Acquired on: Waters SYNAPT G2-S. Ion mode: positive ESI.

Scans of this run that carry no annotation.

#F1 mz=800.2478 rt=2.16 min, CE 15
155.0849 | 5%; 184.0737 | 100%; 185.0779 | 4%; 257.2303 | 4%; 592.1298 | 5%; 619.4656 | 7%; 620.4667 | 7%; 644.3304 | 4%; 661.4528 | 5%; 720.4908 | 5%; 741.4625 | 6%; 768.5489 | 4%; 783.5712 | 4%; 795.4703 | 5%

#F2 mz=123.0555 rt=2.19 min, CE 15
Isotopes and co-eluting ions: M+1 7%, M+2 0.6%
109.0780 | 6%; 123.0560 | 100%

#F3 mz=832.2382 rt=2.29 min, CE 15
125.0004 | 8%; 147.0646 | 4%; 184.0736 | 100%; 185.0772 | 4%; 207.0338 | 3%; 221.0850 | 9%; 266.9991 | 6%; 281.0506 | 16%; 282.0517 | 5%; 341.0176 | 6%; 355.0683 | 23%; 356.0705 | 7%; 357.0680 | 3%

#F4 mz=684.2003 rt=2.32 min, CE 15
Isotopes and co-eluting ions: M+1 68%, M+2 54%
147.0657 | 18%; 207.0329 | 42%; 209.0311 | 10%; 221.0833 | 35%; 266.9983 | 29%; 281.0526 | 19%; 324.9869 | 13%; 341.0170 | 100%; 342.0178 | 31%; 343.0164 | 14%; 355.0704 | 37%; 429.0880 | 50%; 430.0817 | 9%; 431.0876 | 12%

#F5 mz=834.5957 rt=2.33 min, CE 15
125.0002 | 7%; 184.0738 | 100%; 185.0764 | 8%; 207.0330 | 5%; 221.0831 | 9%; 222.0838 | 4%; 281.0495 | 11%; 282.0529 | 8%; 283.0483 | 6%; 341.0202 | 3%; 355.0701 | 15%; 356.0691 | 7%; 357.0633 | 7%; 834.5952 | 18%

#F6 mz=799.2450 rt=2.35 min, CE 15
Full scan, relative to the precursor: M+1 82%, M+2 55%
128.0643 | 11%; 184.0725 | 100%; 184.0770 | 62%; 185.0757 | 15%; 197.1314 | 11%; 236.0161 | 11%; 341.2998 | 11%; 523.4797 | 11%; 619.4619 | 16%; 686.4411 | 10%; 739.4638 | 33%; 740.4505 | 11%; 740.4658 | 14%; 741.4699 | 12%

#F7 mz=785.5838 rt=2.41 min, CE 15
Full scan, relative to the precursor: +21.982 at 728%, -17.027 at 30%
124.9997 | 9%; 184.0734 | 100%; 185.0769 | 11%; 186.0774 | 4%; 785.5760 | 3%; 785.5907 | 4%

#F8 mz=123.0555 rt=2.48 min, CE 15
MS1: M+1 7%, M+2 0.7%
104.0412 | 10%; 123.0568 | 100%

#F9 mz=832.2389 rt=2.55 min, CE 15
125.0005 | 9%; 147.0660 | 6%; 184.0734 | 100%; 207.0322 | 5%; 221.0841 | 18%; 266.9989 | 11%; 281.0504 | 26%; 282.0529 | 7%; 341.0130 | 5%; 355.0688 | 33%; 356.0704 | 12%; 400.9819 | 4%; 415.0342 | 8%; 832.2403 | 5%

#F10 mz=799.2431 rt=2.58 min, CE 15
124.9998 | 14%; 138.9479 | 12%; 184.0739 | 100%; 305.2872 | 13%; 316.7706 | 16%; 354.7145 | 12%; 479.1422 | 18%; 541.5337 | 11%; 566.7573 | 10%; 588.5276 | 10%; 649.2386 | 10%; 740.4565 | 14%; 743.4681 | 14%; 758.5655 | 10%

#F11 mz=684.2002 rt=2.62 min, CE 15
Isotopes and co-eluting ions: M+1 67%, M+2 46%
147.0655 | 24%; 207.0329 | 31%; 221.0856 | 40%; 266.9948 | 13%; 267.0002 | 22%; 281.0515 | 36%; 341.0177 | 100%; 342.0182 | 28%; 343.0136 | 19%; 355.0697 | 37%; 429.0871 | 52%; 430.0837 | 15%; 431.0822 | 13%; 684.1960 | 12%

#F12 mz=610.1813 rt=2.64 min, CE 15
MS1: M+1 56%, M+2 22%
147.0665 | 22%; 221.0853 | 30%; 266.9994 | 71%; 268.9944 | 12%; 281.0524 | 42%; 282.0507 | 21%; 285.0108 | 12%; 326.9658 | 22%; 355.0690 | 100%; 356.0692 | 47%; 357.0666 | 13%; 400.9755 | 12%; 400.9865 | 14%; 401.9865 | 12%
